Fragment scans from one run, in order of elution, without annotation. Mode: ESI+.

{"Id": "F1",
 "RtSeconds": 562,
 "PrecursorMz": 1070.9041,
 "peaks": [[413.2660,0.622],[663.4526,0.024],[680.6218,0.688],[1070.8954,1.000]]}

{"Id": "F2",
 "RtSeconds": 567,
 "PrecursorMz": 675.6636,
 "peaks": [[360.3524,0.145],[640.6300,1.000],[675.6676,0.146]]}

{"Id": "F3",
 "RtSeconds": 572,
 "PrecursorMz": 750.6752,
 "peaks": [[88.1124,0.202],[549.4822,0.015],[577.5168,0.009],[617.1811,0.009],[715.5942,0.011],[733.7637,0.008],[748.1757,0.014],[750.6724,1.000]]}

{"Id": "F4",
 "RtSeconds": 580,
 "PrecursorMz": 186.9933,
 "peaks": [[54.9360,0.061],[88.0256,0.180],[104.9923,1.000],[113.9463,0.045],[113.9721,0.050],[123.0746,0.042],[127.9569,0.159],[145.0973,0.102],[145.9624,0.036],[169.0770,0.049],[169.0864,0.060],[169.9691,0.101],[186.9921,0.425]]}

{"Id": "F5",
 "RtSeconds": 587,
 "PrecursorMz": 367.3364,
 "peaks": [[88.1127,1.000],[89.1158,0.354],[322.3085,0.032],[367.3361,0.353]]}

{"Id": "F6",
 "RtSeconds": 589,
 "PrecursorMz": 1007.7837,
 "peaks": [[59.0618,0.023],[617.1987,0.006],[661.4851,0.005],[856.7693,0.006],[922.6799,0.006],[922.7183,0.009],[925.6942,0.008],[925.7378,0.006],[947.7152,0.142],[949.7251,0.066],[963.6870,0.020],[990.8568,0.121],[1007.7824,1.000]]}

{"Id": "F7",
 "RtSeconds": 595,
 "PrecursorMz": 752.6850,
 "peaks": [[88.1131,0.161],[89.1146,0.007],[361.2795,0.035],[369.3837,0.009],[579.5275,0.029],[611.5466,0.030],[717.6251,0.007],[717.6656,0.020],[717.7007,0.007],[717.7347,0.020],[735.4902,0.046],[735.6682,0.027],[752.6922,1.000]]}

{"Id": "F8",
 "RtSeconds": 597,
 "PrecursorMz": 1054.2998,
 "peaks": [[184.0721,0.043],[185.0745,0.009],[207.0305,0.006],[221.0843,0.024],[281.0506,0.042],[295.1028,0.010],[341.0188,0.011],[355.0717,0.101],[369.1240,0.008],[415.0382,0.008],[429.0883,0.057],[503.1081,0.048],[577.1246,0.012],[973.7192,0.011],[1037.2777,0.028],[1054.3020,1.000]]}

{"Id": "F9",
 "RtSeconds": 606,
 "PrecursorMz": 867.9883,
 "peaks": [[102.1324,0.049],[184.0649,0.055],[523.4730,0.211],[547.4715,0.153],[549.4879,0.115],[562.7907,0.232],[563.7947,1.000],[564.7941,0.576],[565.8035,0.489],[580.5153,0.138],[580.5450,0.098],[595.4625,0.080],[601.5079,0.090],[603.5463,0.060],[611.8765,0.251],[611.9007,0.091],[611.9252,0.111],[612.8659,0.182],[612.8905,0.293],[613.8804,0.141],[623.4900,0.071],[623.5104,0.071],[807.5909,0.093],[810.6160,0.070],[850.5903,0.071],[850.6849,0.071],[851.7123,0.119],[858.5720,0.096]]}

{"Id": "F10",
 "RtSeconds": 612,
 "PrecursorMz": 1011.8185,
 "peaks": [[59.0630,0.021],[184.0714,0.012],[429.3736,0.056],[430.3705,0.051],[445.3644,0.023],[446.3730,0.027],[851.6866,0.016],[853.7137,0.073],[926.7110,0.029],[926.7486,0.031],[929.7504,0.086],[951.7423,0.338],[953.7467,0.187],[967.6949,0.028],[967.7376,0.017],[1011.8235,1.000]]}

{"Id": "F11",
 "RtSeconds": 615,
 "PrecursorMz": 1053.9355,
 "peaks": [[184.0721,0.101],[663.4926,0.016],[685.4753,0.015],[687.4873,0.010],[769.6587,0.009],[797.6949,0.019],[927.7475,0.005],[1053.9309,1.000]]}

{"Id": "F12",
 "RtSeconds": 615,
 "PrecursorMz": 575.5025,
 "peaks": [[135.1146,0.007],[149.0233,0.087],[150.0258,0.024],[205.0854,0.058],[206.0898,0.034],[219.2088,0.005],[245.2291,0.007],[265.2537,0.006],[279.1594,0.137],[280.1613,0.118],[297.1941,0.005],[319.2684,0.009],[573.6634,0.007],[575.5042,1.000]]}

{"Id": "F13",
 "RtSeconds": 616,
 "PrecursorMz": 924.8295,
 "peaks": [[203.1790,0.046],[269.2258,0.054],[270.2310,0.038],[287.2366,0.079],[288.2419,0.071],[337.2744,0.056],[338.2776,0.056],[339.2886,0.108],[340.2932,0.085],[575.5025,0.053],[576.5056,0.150],[577.5103,0.136],[600.5071,0.063],[601.5195,0.383],[602.5236,0.920],[603.5273,1.000],[604.5386,0.327],[605.5427,0.326],[623.5037,0.122],[624.5079,0.393],[625.5127,0.516],[626.5231,0.292],[627.5272,0.326],[650.5228,0.079],[651.5261,0.090],[889.7480,0.091],[907.7690,0.884],[921.8389,0.099]]}

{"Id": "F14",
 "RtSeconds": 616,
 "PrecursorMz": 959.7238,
 "peaks": [[877.7268,1.000],[901.7255,0.031],[959.7299,0.470]]}

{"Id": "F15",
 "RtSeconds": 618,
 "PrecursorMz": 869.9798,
 "peaks": [[184.0685,0.149],[184.0790,0.166],[313.2666,0.238],[565.7850,0.232],[571.4526,0.117],[571.4745,0.175],[573.4889,0.117],[576.5203,0.088],[577.5164,0.176],[589.6064,0.059],[596.4893,0.239],[599.4988,0.419],[603.5368,0.300],[782.5604,0.473],[782.5864,1.000],[804.5427,0.277],[811.5880,0.139],[811.6165,0.313],[811.6603,0.139],[811.6865,0.209],[855.7488,0.071]]}

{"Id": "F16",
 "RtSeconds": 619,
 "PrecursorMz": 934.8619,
 "peaks": [[262.2543,0.032],[264.2697,0.094],[589.5221,0.203],[612.6098,0.154],[613.5196,0.040],[630.6170,0.507],[852.7180,0.047],[899.7545,0.036],[916.8490,1.000],[917.7649,0.097]]}

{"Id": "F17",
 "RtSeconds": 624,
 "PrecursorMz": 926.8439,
 "peaks": [[287.2367,0.036],[288.2396,0.032],[313.2557,0.041],[314.2591,0.037],[339.2896,0.073],[340.2926,0.076],[575.5038,0.063],[576.5081,0.188],[577.5129,0.245],[578.5215,0.225],[579.5254,0.212],[601.5167,0.131],[602.5217,0.313],[603.5302,0.453],[604.5390,0.518],[605.5424,0.545],[625.5187,0.149],[626.5226,0.502],[627.5279,0.617],[628.5381,0.181],[629.5417,0.232],[651.5358,0.065],[652.5374,0.265],[653.5427,0.368],[655.5579,0.044],[891.7701,0.096],[909.7847,1.000],[923.8537,0.074]]}

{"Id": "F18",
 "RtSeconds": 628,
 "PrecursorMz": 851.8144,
 "peaks": [[550.4926,0.191],[551.4948,0.345],[552.5023,0.397],[553.5109,0.298],[554.5132,0.205],[575.5029,0.104],[576.5062,0.530],[577.5138,1.000],[578.5171,0.965],[579.5276,0.341],[580.5269,0.279],[595.5729,0.051],[613.5742,0.140],[800.6384,0.082],[816.6674,0.163],[818.6600,0.038],[833.8055,0.044],[834.7537,0.037],[849.0444,0.044],[849.0792,0.031]]}

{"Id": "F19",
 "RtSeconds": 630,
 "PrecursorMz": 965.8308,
 "peaks": [[59.0623,0.037],[618.5597,0.007],[619.5510,0.005],[880.7451,0.106],[883.7498,0.005],[905.7618,0.109],[907.7717,0.091],[948.8012,0.009],[965.8340,1.000]]}

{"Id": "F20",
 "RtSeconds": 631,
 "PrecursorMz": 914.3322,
 "peaks": [[608.8600,0.056],[609.8665,0.453],[610.8728,0.495],[611.8791,0.395],[612.8856,0.245],[613.8909,0.111],[614.8912,0.018],[911.4097,0.016],[914.3257,1.000]]}

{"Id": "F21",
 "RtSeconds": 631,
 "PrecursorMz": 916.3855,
 "peaks": [[610.8713,0.194],[611.8776,1.000],[612.8839,0.945],[613.8898,0.546],[614.8962,0.085],[913.4082,0.042]]}

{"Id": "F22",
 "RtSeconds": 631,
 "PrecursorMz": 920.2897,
 "peaks": [[613.8915,0.394],[614.8945,0.894],[615.8972,1.000],[616.8996,0.066]]}

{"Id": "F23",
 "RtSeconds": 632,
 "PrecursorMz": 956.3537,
 "peaks": [[955.7700,0.289],[956.3613,0.133],[956.7752,1.000]]}

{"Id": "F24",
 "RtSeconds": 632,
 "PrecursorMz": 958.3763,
 "peaks": [[59.0623,0.047],[102.1299,0.007],[612.8856,0.007],[627.5277,0.006],[675.5076,0.005],[958.3727,1.000]]}

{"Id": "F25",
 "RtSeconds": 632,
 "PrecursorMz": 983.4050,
 "peaks": [[88.1125,0.095],[700.5179,0.008],[719.5703,0.007],[923.3139,0.015],[924.3134,0.021],[980.2906,0.008],[980.6177,0.023],[983.3975,1.000]]}

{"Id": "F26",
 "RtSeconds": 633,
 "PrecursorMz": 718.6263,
 "peaks": [[369.3505,0.123],[370.3537,0.510],[371.3582,0.710],[372.3612,0.536],[373.3647,0.123],[701.6008,0.036],[718.6315,1.000]]}

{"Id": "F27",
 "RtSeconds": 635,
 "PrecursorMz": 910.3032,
 "peaks": [[579.5156,0.015],[593.2491,0.010],[593.2786,0.045],[605.8362,0.131],[606.8541,0.168],[607.8565,0.124],[608.8589,0.125],[608.8989,0.010],[609.8718,0.099],[610.8773,0.051],[611.2848,0.012],[611.8668,0.032],[611.9111,0.042],[612.9020,0.024],[625.5116,0.009],[627.5172,0.009],[627.5677,0.009],[653.5574,0.026],[785.2967,0.011],[815.3602,0.018],[817.5253,0.014],[828.5611,0.022],[831.5132,0.022],[847.5849,0.011],[892.8008,0.011],[905.7559,0.083],[905.7947,0.030],[910.3058,1.000]]}

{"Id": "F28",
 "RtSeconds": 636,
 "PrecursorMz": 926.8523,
 "peaks": [[271.2415,0.052],[289.2521,0.083],[315.2674,0.055],[339.2895,0.136],[575.5003,0.053],[577.5194,0.439],[599.5010,0.042],[601.5201,0.125],[603.5349,1.000],[605.5496,0.109],[625.5207,0.068],[627.5356,0.775],[629.5504,0.120],[631.5655,0.041],[653.5518,0.386],[891.7830,0.084],[909.7941,0.553],[923.8647,0.048]]}

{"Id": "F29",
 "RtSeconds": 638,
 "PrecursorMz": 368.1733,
 "peaks": [[88.1123,1.000],[89.1149,0.469],[90.1169,0.077],[102.0906,0.082],[199.9570,0.037],[259.2356,0.035],[287.2678,0.037],[323.3158,0.083],[351.2262,0.041]]}

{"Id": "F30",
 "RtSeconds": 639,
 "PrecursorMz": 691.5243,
 "peaks": [[135.1161,0.037],[147.1161,0.049],[161.1320,0.058],[175.1473,0.033],[233.2259,0.030],[243.2105,0.044],[259.2416,0.030],[369.3506,0.938],[370.3544,1.000],[674.5952,0.065]]}

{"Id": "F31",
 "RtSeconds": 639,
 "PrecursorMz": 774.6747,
 "peaks": [[60.0472,0.013],[100.1120,0.016],[101.1151,0.016],[102.0911,0.388],[102.1256,0.086],[184.0705,0.019],[233.2332,0.014],[243.2245,0.013],[369.3502,0.293],[369.3792,0.012],[470.4390,0.031],[470.4480,0.013],[757.7641,0.017],[774.6810,1.000]]}

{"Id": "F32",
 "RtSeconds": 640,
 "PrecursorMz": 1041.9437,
 "peaks": [[369.3516,0.291],[577.5157,0.021],[603.5342,0.018],[671.5712,0.009],[673.5914,0.082],[883.7601,0.024],[907.7709,0.010],[1041.9360,1.000]]}

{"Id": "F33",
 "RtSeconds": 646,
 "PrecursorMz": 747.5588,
 "peaks": [[147.1160,0.048],[149.1319,0.041],[201.1582,0.047],[259.2469,0.071],[319.1922,0.869],[351.2250,0.131],[369.3486,1.000],[379.2133,0.359],[745.2132,0.063]]}

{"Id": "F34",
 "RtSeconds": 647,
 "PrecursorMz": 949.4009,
 "peaks": [[301.0688,0.011],[301.1389,0.128],[603.5154,0.011],[603.5356,0.016],[604.5515,0.009],[612.8846,0.135],[613.8904,0.045],[613.9191,0.012],[642.8738,0.011],[644.9481,0.259],[645.9387,0.088],[645.9612,0.059],[646.9509,0.019],[671.5687,0.034],[933.7581,0.011],[933.7955,0.045],[933.8415,0.011],[949.4033,1.000]]}

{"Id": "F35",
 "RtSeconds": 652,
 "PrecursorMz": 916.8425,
 "peaks": [[264.2689,0.021],[589.5215,0.013],[591.5368,0.015],[601.5215,0.039],[603.5355,0.077],[612.8904,0.013],[614.6231,0.030],[615.5333,0.019],[617.5504,0.152],[619.5649,0.044],[629.5509,0.015],[631.5707,0.010],[643.5632,0.015],[898.8952,0.244],[899.8038,0.016],[916.8290,1.000]]}

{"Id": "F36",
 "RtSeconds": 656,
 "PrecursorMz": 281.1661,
 "peaks": [[121.0274,0.032],[122.0293,0.030],[123.0350,0.034],[149.0212,0.505],[150.0248,0.783],[151.0269,1.000],[205.0862,0.043],[206.0875,0.081],[207.0902,0.185],[281.1635,0.255]]}

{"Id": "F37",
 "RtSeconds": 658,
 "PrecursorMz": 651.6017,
 "peaks": [[81.0707,0.011],[109.0987,0.009],[135.1188,0.010],[175.1471,0.011],[229.2005,0.011],[243.2111,0.023],[261.2556,0.011],[287.2707,0.014],[349.3166,0.016],[363.3292,0.173],[369.3518,0.263],[371.3563,0.015],[375.3229,0.024],[443.3946,0.013],[651.6068,1.000]]}

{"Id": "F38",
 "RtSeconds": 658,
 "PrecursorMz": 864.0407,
 "peaks": [[562.5321,0.034],[563.5381,0.562],[564.5457,1.000],[566.5592,0.091],[578.5201,0.036],[589.5508,0.087],[590.5616,0.174],[592.5751,0.108],[603.5356,0.048],[604.5386,0.115],[846.8076,0.180]]}

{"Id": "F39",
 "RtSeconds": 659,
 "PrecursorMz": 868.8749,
 "peaks": [[579.5365,0.470],[580.5394,0.985],[581.5421,1.000]]}

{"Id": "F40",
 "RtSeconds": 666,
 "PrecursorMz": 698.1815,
 "peaks": [[521.1378,0.110],[594.1669,0.172],[638.1538,1.000],[656.1727,0.108],[698.1797,0.632]]}

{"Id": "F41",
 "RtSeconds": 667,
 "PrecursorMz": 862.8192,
 "peaks": [[561.5276,0.079],[563.5388,0.102],[565.5538,0.682],[575.5037,0.100],[589.5563,0.316],[591.5693,0.040],[593.5828,0.028],[603.5372,0.036],[845.8029,0.096],[862.8096,1.000]]}

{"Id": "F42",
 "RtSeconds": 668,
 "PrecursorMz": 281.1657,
 "peaks": [[121.0276,0.048],[122.0312,0.037],[149.0219,0.577],[150.0260,0.856],[151.0272,1.000],[205.0855,0.040],[206.0883,0.093],[207.0913,0.190],[281.1632,0.264]]}

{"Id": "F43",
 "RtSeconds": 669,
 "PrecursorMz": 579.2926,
 "peaks": [[301.1409,1.000],[579.2919,0.207]]}

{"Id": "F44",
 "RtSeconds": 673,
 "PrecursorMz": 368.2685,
 "peaks": [[88.1124,1.000],[89.1159,0.505],[90.1190,0.065],[199.9637,0.041],[323.3091,0.036],[368.2697,0.574]]}

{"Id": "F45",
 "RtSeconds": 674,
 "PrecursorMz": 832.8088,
 "peaks": [[533.5309,0.085],[535.5457,0.511],[559.5449,0.353],[561.5627,0.111],[773.5095,0.016],[815.7810,0.018],[832.8116,1.000]]}

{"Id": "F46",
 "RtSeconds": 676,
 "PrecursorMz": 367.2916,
 "peaks": [[88.1124,1.000],[89.1154,0.358]]}

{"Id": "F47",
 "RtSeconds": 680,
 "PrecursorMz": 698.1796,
 "peaks": [[521.1401,0.097],[594.1708,0.180],[638.1573,1.000],[656.1714,0.124],[698.1815,0.633]]}

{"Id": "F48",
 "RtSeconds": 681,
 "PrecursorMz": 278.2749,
 "peaks": [[98.9758,0.065],[149.0222,1.000],[158.0111,0.199],[205.0838,0.169]]}

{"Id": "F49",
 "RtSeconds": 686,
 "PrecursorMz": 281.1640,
 "peaks": [[121.0286,0.037],[122.0312,0.033],[149.0226,0.571],[150.0259,0.822],[151.0277,1.000],[205.0845,0.035],[206.0884,0.076],[207.0910,0.191],[281.1651,0.233]]}

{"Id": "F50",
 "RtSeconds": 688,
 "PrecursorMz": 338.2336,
 "peaks": [[59.0620,1.000],[60.0647,0.143],[60.0825,0.378],[88.1122,0.048],[149.0225,0.101],[233.9698,0.034],[256.2584,0.035],[279.0932,0.041],[279.1589,0.097],[280.0930,0.035],[303.3029,0.052],[321.3139,0.092]]}

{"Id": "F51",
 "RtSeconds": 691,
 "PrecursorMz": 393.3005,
 "peaks": [[57.0727,0.040],[71.0862,0.051],[113.1328,0.038],[114.1356,0.037],[149.0228,1.000],[150.0264,0.836],[151.0279,0.528],[167.0332,0.143],[168.0368,0.154],[169.0405,0.113],[263.1592,0.045],[279.1609,0.037],[280.1621,0.096],[281.1663,0.116]]}

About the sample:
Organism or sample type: Mus musculus
This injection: strain: C57BL/6; time: 24 weeks of age; treatment: control diet; material: plasma
Data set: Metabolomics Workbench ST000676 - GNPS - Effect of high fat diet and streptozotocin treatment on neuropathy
